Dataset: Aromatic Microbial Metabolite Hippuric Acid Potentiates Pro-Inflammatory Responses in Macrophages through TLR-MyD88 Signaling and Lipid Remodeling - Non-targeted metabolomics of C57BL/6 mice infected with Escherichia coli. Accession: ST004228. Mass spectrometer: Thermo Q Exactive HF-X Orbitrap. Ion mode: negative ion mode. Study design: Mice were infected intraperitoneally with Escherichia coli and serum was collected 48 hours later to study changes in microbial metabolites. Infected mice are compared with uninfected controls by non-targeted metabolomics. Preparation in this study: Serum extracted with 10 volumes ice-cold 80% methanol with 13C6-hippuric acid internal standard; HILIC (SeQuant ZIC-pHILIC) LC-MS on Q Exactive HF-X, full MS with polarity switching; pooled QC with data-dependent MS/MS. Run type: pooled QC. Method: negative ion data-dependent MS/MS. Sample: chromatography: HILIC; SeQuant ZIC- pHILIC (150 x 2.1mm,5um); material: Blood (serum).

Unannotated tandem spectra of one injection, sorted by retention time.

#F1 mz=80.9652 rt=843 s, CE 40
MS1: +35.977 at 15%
78.959  40; 80.965  100

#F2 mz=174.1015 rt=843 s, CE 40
78.959  42; 131.083  2; 132.087  4; 156.946  100

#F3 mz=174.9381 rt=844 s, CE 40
78.959  46; 156.946  100

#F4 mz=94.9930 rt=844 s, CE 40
76.970  100; 78.959  12; 94.991  6

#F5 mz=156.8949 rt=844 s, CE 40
78.959  100; 138.936  1

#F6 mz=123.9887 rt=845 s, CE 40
78.959  100; 79.855  37

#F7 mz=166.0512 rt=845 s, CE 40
68.996  3; 79.957  58; 80.965  4; 121.030  1; 136.053  3
150.011  2; 166.054  100

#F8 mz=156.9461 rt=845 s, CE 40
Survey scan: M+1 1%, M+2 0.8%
78.959  100; 138.936  1; 156.946  78

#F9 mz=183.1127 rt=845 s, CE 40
90.924  3; 120.070  1; 138.093  100; 165.090  3; 183.113  9

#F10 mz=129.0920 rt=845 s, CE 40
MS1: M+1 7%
59.332  25; 73.373  21; 129.092  100

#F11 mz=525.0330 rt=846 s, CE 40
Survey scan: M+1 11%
50.630  22; 68.490  14; 90.174  16; 156.946  65; 174.957  100
252.521  16; 329.705  18

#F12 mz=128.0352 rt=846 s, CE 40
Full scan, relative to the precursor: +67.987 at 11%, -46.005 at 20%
77.436  81; 84.149  81; 86.953  89; 88.988  72; 112.751  73
128.036  100

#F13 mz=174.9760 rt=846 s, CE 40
78.959  44; 156.946  100

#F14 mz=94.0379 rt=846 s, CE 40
52.968  3; 66.035  8; 76.970  13; 94.038  100

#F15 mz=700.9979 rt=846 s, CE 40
62.994  8; 78.959  15; 156.946  79; 174.956  100; 350.921  34

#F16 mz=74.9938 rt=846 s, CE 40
55.890  4; 59.967  46; 66.162  3; 74.990  22; 74.994  100

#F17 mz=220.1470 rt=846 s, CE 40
55.047  2; 90.947  1; 148.053  5; 171.950  1; 205.123  28
220.147  100

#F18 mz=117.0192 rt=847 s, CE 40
57.941  2; 99.926  100

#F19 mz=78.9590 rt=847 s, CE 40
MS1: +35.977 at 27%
78.919  1; 78.959  100

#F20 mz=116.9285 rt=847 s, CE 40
72.125  4; 79.636  5; 79.952  5; 93.906  4; 100.926  100
105.212  6

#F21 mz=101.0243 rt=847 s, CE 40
73.029  100

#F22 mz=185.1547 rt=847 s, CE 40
56.676  6; 185.155  100

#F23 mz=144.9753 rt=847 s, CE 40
66.036  87; 66.590  94; 69.116  100; 84.743  75; 122.573  76

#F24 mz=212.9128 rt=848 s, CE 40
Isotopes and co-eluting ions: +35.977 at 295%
78.959  100; 182.853  7; 196.058  10; 197.992  6; 212.914  16

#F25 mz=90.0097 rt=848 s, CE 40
62.057  4; 63.766  4; 66.396  4; 69.582  4; 80.844  4
81.716  4; 90.010  100

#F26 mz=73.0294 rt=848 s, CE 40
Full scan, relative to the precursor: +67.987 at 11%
55.239  3; 73.029  100

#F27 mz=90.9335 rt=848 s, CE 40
59.967  7; 74.991  100; 75.962  1; 90.934  33

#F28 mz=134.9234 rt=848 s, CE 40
93.035  100

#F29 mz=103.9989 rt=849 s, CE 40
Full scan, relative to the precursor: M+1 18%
50.302  94; 60.009  100; 71.969  82; 80.198  87; 93.353  88

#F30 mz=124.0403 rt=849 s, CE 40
66.031  33; 78.959  49; 120.522  35; 124.040  100

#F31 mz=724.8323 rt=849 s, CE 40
51.007  11; 133.971  11; 156.946  78; 174.957  89; 204.168  12
209.952  11; 276.891  15; 304.258  21; 336.872  33; 354.880  38
356.857  15; 372.892  100; 374.868  25; 662.177  13

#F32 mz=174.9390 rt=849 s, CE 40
78.959  44; 156.946  100

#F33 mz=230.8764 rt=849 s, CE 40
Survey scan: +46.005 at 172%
78.959  100; 193.884  5; 212.904  23; 215.853  22; 230.877  31

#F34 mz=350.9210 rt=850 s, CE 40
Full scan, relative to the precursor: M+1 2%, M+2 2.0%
78.959  23; 156.946  85; 174.957  100

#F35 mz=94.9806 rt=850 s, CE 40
72.830  5; 77.970  100; 85.653  5

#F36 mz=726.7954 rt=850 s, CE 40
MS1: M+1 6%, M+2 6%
62.048  4; 78.959  5; 99.964  5; 117.994  4; 156.946  6
276.889  7; 278.870  10; 304.256  10; 338.862  6; 356.857  38
374.868  100; 550.830  17

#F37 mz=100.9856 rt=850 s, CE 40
51.299  78; 58.262  89; 59.014  100; 66.366  77; 80.363  97

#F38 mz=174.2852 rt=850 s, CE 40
78.959  41; 156.946  100

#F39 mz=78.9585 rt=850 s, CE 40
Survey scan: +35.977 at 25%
78.919  1; 78.959  100

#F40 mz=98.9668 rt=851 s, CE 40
62.120  100; 72.760  80; 88.758  96

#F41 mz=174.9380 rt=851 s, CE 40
78.959  43; 156.946  100

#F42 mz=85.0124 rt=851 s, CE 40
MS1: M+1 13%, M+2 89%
56.784  100; 63.106  88; 68.747  94

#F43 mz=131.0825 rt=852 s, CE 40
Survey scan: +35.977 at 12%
112.016  22; 131.082  100

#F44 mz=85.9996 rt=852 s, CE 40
63.909  9; 71.026  11; 72.028  10; 86.000  100

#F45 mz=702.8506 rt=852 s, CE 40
56.084  15; 109.846  13; 153.057  14; 156.946  69; 174.957  100
304.247  47; 322.282  15; 350.921  54; 421.184  16; 608.833  17

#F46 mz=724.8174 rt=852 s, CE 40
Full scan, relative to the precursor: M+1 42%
90.873  11; 156.946  62; 174.033  12; 174.956  90; 194.832  10
237.225  11; 252.715  11; 303.087  10; 304.254  14; 336.871  52
354.878  23; 372.893  100; 374.869  15; 406.459  10; 419.772  11
578.110  12; 716.532  11

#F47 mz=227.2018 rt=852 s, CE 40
78.959  80; 143.045  5; 154.145  5; 163.976  6; 178.885  9
182.854  8; 196.895  33; 227.202  100

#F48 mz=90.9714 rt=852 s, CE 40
59.967  7; 74.991  100; 75.962  2; 90.971  3

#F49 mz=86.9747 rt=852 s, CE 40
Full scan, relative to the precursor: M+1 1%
76.980  2; 78.959  100

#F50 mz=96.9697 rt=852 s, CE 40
76.970  4; 78.959  100; 78.967  41; 87.953  3; 92.883  3
96.969  15

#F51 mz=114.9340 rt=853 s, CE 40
84.027  3; 97.931  31; 114.934  100

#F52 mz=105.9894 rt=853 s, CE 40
59.996  100; 70.520  11; 78.959  20; 79.741  10; 96.258  9
105.990  10

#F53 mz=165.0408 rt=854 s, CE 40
74.991  10; 121.029  47; 147.892  7; 149.010  100; 165.041  25

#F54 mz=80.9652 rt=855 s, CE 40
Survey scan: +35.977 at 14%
56.020  4; 62.964  4; 78.959  42; 80.965  100

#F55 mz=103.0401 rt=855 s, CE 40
56.567  100; 71.934  98; 76.377  89

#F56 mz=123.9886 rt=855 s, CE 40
58.099  100; 62.238  81; 65.671  81; 78.959  88; 88.308  82

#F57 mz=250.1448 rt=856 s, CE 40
78.959  39; 135.923  4; 178.052  9; 211.183  3; 216.851  18
217.850  6; 218.118  4; 228.263  7; 231.874  29; 232.873  11
244.858  6; 250.145  100

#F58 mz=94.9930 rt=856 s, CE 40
76.970  100; 78.959  14; 94.991  7

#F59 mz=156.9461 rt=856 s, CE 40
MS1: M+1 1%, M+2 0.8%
78.959  100; 138.936  1; 156.946  84

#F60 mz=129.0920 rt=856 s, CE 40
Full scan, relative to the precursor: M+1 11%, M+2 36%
50.628  29; 52.987  27; 67.503  28; 125.253  29; 129.092  100

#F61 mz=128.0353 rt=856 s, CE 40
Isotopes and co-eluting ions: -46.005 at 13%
54.242  42; 108.169  49; 118.248  43; 128.035  100

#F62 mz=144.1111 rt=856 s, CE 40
50.810  74; 51.486  81; 58.505  68; 66.037  81; 76.879  86
88.228  80; 88.672  78; 88.810  100; 94.602  94

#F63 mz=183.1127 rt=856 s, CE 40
90.924  22; 93.931  5; 138.093  100

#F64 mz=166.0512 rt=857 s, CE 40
68.932  1; 68.996  2; 79.957  54; 80.965  4; 128.111  1
130.891  1; 136.053  3; 150.009  2; 166.054  100

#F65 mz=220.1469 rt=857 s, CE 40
121.140  1; 148.053  4; 205.124  29; 220.147  100

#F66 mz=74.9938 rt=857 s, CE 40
59.967  45; 67.262  4; 67.825  5; 71.611  4; 74.990  20
74.994  100

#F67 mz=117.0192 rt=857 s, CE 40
99.926  100

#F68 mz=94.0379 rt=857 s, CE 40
51.873  3; 62.632  4; 65.564  3; 66.035  4; 67.168  4
76.970  10; 94.038  100

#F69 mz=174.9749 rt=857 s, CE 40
78.959  40; 156.946  100

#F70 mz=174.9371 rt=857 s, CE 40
78.959  48; 156.946  100

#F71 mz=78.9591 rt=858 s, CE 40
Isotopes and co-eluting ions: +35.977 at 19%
78.919  1; 78.959  100

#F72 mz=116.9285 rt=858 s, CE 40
70.498  4; 100.926  100

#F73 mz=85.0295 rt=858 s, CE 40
52.717  58; 60.123  47; 65.235  51; 66.712  51; 85.029  100

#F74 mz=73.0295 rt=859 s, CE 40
73.029  100; 73.184  3
